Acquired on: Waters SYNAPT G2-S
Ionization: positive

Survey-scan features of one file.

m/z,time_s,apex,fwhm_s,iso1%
265.0345,217,1.7e3,21,-
117.0576,217,1.6e3,24,-
214.0184,217,1.3e3,21,-
317.0921,220,8.0e3,12,-
186.1054,220,7.6e3,17,-
350.1198,220,7.6e3,17,-
185.0979,220,7.3e3,22,-
292.1176,220,6.4e3,17,-
230.0956,220,4.3e3,17,-
427.7317,220,1.9e3,22,-
275.9900,220,1.8e3,17,-
557.2508,220,1.7e3,33,52
282.1150,220,1.4e3,26,-
543.7838,220,1.4e3,17,-
543.5330,220,1.3e3,24,-
110.0716,220,1.1e3,46,-
425.1840,220,1.1e3,34,-
456.2097,220,8.8e2,41,-
426.1957,220,8.8e2,45,-
421.2159,220,7.0e2,46,-
141.9586,220,6.9e2,72,-
414.2681,220,6.1e2,50,-
280.1223,225,5.5e3,22,-
468.2438,225,2.6e3,33,37
455.7599,225,1.7e3,24,-
462.7392,225,1.0e3,26,-
438.7246,225,8.5e2,29,-
466.7461,225,6.0e2,29,-
276.1795,229,2.3e3,16,-
447.1701,229,1.1e3,26,-
490.2256,229,8.5e2,34,-
438.2431,229,7.4e2,17,-
307.8612,229,7.2e2,46,-
201.8871,229,6.2e2,70,-
456.2628,234,1.7e3,12,-
484.7508,234,1.5e3,50,-
151.9223,234,1.3e3,265,-
427.2520,234,9.4e2,25,-
279.8640,234,7.8e2,53,-
425.1984,234,7.7e2,41,-
